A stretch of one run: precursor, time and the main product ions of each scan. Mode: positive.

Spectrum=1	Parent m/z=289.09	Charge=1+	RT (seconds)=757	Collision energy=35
110.91(5)
126.92(31)
144.85(21)
152.89(7)
162.76(12)
164.97(6)
168.99(6)
174.96(5)
186.98(5)
189.02(8)
192.93(7)
195.03(5)
207.10(4)
211.04(16)
223.05(10)
225.02(11)
229.06(20)
235.10(6)
240.98(7)
243.03(10)
252.99(46)
270.92(100)

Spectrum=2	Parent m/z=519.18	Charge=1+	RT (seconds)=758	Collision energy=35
176.86(100)
268.34(4)
296.44(9)

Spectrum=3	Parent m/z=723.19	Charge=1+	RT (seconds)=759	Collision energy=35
271.18(20)
381.18(100)
397.13(15)
450.72(28)
526.24(7)
542.96(13)
559.02(5)
662.90(8)

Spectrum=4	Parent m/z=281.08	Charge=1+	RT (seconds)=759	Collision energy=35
151.92(5)
216.97(100)
263.04(6)

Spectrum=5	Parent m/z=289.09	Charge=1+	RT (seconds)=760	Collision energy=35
83.89(5)
98.92(6)
126.82(22)
144.91(14)
162.92(7)
164.97(7)
171.03(6)
174.99(5)
180.87(7)
199.04(5)
208.04(5)
210.95(12)
223.06(10)
224.98(12)
229.12(26)
235.06(7)
240.93(11)
243.15(6)
252.96(42)
260.87(6)
270.29(12)
271.12(100)

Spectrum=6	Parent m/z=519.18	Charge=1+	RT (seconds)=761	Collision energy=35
176.93(100)
268.32(8)
296.54(10)
500.58(8)

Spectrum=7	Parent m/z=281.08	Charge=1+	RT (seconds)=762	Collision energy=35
151.98(6)
217.02(100)

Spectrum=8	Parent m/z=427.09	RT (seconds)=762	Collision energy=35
298.02(100)

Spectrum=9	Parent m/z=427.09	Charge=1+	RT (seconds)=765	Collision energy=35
298.02(100)

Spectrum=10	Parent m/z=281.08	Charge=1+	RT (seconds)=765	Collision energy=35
151.99(5)
217.00(100)

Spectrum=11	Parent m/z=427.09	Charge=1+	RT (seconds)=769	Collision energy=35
297.99(100)

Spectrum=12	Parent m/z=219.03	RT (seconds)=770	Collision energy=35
130.08(6)
173.04(7)
183.02(7)
184.05(100)
191.02(51)
200.29(10)
201.01(43)
201.97(47)

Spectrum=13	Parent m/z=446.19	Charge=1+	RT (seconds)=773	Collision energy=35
126.80(9)
144.81(7)
162.75(7)
258.50(14)
265.87(57)
271.00(7)
283.83(100)
288.87(40)
299.76(4)
306.88(10)
324.94(52)
382.17(4)
427.61(27)
428.24(56)

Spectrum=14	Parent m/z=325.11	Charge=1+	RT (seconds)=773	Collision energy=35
127.01(6)
127.96(6)
155.97(11)
163.91(5)
213.11(7)
215.05(6)
217.92(7)
232.97(7)
253.96(15)
258.87(5)
259.54(8)
260.21(5)
262.15(5)
264.12(28)
268.15(13)
269.14(91)
270.19(65)
271.99(19)
289.12(8)
289.91(100)
308.05(24)

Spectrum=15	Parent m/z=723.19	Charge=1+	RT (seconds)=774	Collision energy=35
381.23(100)
440.95(17)
470.86(21)
497.23(26)
520.23(38)
573.13(34)
603.08(17)
632.96(27)

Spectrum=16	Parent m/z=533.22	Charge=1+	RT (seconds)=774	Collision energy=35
191.00(12)
200.43(4)
274.07(6)
311.59(4)
362.19(100)
397.00(5)
472.92(6)
515.30(17)
516.11(11)
533.05(5)

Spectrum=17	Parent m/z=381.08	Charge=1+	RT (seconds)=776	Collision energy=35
200.93(87)
218.95(100)
290.37(6)

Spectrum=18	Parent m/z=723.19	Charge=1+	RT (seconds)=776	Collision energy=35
380.95(46)
441.08(78)
579.86(25)
632.87(100)
663.39(91)

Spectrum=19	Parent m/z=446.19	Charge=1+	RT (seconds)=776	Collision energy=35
126.80(6)
145.00(12)
162.83(11)
258.51(10)
266.00(56)
270.58(6)
276.86(4)
283.76(100)
288.97(27)
324.81(48)
341.80(5)
428.03(11)

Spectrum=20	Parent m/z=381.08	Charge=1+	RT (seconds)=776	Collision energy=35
200.94(52)
202.00(64)
214.39(5)
218.93(45)
220.03(92)
242.17(9)
274.21(5)
300.22(5)
309.40(8)
311.15(8)
318.06(100)
335.07(5)
362.27(5)
364.10(20)
373.43(9)

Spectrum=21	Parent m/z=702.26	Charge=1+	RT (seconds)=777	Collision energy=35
356.95(16)
359.71(100)
360.45(57)
449.54(29)
666.06(39)
683.48(39)

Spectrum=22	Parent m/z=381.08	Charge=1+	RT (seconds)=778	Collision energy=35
200.90(73)
218.99(100)
363.02(4)

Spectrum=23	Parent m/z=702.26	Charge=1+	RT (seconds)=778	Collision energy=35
394.52(60)
507.54(100)
538.28(30)

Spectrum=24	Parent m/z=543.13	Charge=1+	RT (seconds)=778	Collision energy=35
363.05(15)
381.00(100)

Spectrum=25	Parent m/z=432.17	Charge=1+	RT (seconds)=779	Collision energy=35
127.01(7)
144.86(12)
162.94(14)
252.04(53)
258.46(8)
259.06(9)
269.92(100)
276.58(6)
288.95(37)
306.72(12)
324.79(69)
342.70(7)
413.62(9)
414.24(17)

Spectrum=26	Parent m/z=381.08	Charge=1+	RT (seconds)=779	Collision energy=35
200.97(100)
202.01(92)
218.90(89)
219.96(76)
242.29(7)
273.65(5)
311.12(9)
318.09(65)

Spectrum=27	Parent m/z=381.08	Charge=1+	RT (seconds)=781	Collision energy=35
200.95(100)
218.89(90)

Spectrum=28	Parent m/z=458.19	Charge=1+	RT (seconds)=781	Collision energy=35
412.20(100)
440.10(88)
441.67(63)

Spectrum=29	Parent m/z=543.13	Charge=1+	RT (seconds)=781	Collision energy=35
363.13(15)
381.15(100)

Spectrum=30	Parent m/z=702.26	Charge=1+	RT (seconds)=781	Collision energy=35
348.05(45)
351.19(35)
359.06(100)
480.94(61)

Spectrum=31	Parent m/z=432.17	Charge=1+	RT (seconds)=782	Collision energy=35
126.94(23)
144.56(10)
162.88(15)
168.83(5)
242.11(7)
251.51(5)
252.23(14)
258.97(10)
260.10(6)
269.08(4)
270.05(100)
276.96(6)
289.10(44)
295.13(9)
324.80(57)
414.07(23)

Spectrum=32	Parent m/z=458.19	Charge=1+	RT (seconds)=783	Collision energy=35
296.06(100)

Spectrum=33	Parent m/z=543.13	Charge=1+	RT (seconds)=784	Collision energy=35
363.10(25)
381.04(100)

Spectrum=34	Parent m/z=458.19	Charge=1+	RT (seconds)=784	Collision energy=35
277.67(5)
295.85(12)
333.24(100)
361.01(9)
397.45(9)
441.15(12)

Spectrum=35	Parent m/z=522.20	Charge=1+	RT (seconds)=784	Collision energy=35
162.90(7)
270.61(33)
289.04(33)
296.64(8)
297.45(16)
298.38(12)
306.70(11)
324.84(100)
342.62(73)
486.44(17)
487.09(10)
504.87(16)

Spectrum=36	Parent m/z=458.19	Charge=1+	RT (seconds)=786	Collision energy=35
288.62(100)
295.94(55)
325.31(77)

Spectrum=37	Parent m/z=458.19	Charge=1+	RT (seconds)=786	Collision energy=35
308.97(17)
319.50(16)
325.21(17)
333.14(100)
440.98(22)

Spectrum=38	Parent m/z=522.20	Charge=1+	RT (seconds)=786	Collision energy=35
162.80(5)
223.07(4)
252.57(6)
270.36(20)
271.26(23)
288.98(16)
296.52(8)
297.36(15)
298.23(21)
324.73(100)
342.69(78)
486.41(13)
504.72(12)

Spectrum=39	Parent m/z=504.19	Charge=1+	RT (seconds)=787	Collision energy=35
144.01(5)
161.95(100)
270.99(6)
288.83(11)
324.83(30)
486.29(6)

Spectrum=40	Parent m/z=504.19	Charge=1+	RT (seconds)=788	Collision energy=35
143.92(6)
161.90(100)
270.98(4)
288.93(7)
324.90(22)

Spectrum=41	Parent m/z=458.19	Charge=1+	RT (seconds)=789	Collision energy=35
213.03(16)
249.34(23)
289.89(11)
296.48(26)
326.03(67)
333.11(100)
395.20(34)
440.50(19)
441.27(34)

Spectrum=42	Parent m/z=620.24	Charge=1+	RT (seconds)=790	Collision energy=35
289.01(19)
324.77(52)
342.74(26)
440.02(6)
457.94(100)
487.00(7)

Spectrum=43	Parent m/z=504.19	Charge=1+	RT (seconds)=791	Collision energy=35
143.90(7)
162.02(100)
324.94(6)

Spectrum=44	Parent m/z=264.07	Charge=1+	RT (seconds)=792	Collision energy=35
174.06(6)
200.06(28)
218.14(7)
228.09(12)
246.08(100)

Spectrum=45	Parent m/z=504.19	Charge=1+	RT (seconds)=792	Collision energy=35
144.03(10)
161.91(100)
163.00(49)
254.74(4)

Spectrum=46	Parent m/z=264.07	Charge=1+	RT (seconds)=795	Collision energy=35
174.02(5)
200.02(14)
227.96(15)
245.98(100)

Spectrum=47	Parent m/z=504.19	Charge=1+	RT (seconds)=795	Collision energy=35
143.81(6)
161.91(100)
162.93(53)

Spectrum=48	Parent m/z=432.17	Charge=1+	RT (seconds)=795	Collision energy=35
125.81(6)
127.04(12)
145.16(8)
162.92(25)
211.29(5)
251.92(55)
258.90(13)
269.89(100)
270.70(9)
276.65(13)
288.86(42)
300.27(8)
306.98(22)
315.22(4)
324.85(93)
330.01(5)
342.61(12)
361.05(8)
369.39(5)
386.34(15)
387.21(7)
413.97(43)

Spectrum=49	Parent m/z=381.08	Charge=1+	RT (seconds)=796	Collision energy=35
201.04(100)
201.95(67)
214.37(18)
218.94(52)
219.98(71)
259.23(8)
291.56(5)
317.98(21)

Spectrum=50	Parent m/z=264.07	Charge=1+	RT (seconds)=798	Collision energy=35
199.99(16)
218.05(4)
228.04(15)
245.95(100)

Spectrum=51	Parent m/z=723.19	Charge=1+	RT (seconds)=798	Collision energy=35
219.00(11)
259.02(5)
276.89(11)
380.88(49)
399.90(12)
440.97(100)
458.62(8)
469.49(9)
470.29(6)
498.52(14)
500.78(39)
543.11(7)
560.87(68)
586.77(12)
644.91(18)
703.85(6)

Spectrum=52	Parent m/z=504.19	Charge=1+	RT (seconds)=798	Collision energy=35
144.89(5)
161.97(100)
163.04(56)
424.99(7)
487.04(8)

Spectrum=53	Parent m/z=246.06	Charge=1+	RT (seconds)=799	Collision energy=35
173.96(100)
227.95(23)

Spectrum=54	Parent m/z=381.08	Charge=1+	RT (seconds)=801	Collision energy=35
200.95(100)
219.03(80)

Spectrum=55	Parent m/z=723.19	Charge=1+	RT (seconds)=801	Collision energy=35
251.18(55)
277.21(21)
380.98(13)
396.92(30)
440.78(100)
500.65(53)
542.83(15)
554.80(17)
558.90(37)
561.16(35)
568.36(24)
633.20(9)
705.17(9)

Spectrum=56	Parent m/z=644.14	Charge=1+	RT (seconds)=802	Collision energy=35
336.40(6)
381.14(10)
482.15(15)
543.21(5)
584.03(100)

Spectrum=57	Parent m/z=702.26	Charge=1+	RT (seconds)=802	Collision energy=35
258.17(64)
362.08(30)
439.16(52)
490.39(26)
540.16(44)
642.28(53)
656.20(100)
685.25(22)

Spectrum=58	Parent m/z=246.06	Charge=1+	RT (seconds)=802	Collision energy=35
173.95(100)
227.98(24)

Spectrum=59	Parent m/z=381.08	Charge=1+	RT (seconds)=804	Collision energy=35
200.96(100)
219.02(76)
290.86(7)

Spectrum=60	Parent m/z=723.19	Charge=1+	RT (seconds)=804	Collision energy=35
379.98(8)
380.99(29)
407.34(33)
428.09(15)
440.64(100)
540.88(7)
542.25(11)
624.94(7)
659.06(11)
686.73(48)
704.37(9)
705.55(13)

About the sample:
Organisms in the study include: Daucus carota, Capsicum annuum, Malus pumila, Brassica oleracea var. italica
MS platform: LTQ-FT (Thermo Fisher Scientific)
Sample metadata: isolate: KDRI2022_SE62_KP005; tissue: shoot; organism: Brassica rapa var. pekinensis
Project: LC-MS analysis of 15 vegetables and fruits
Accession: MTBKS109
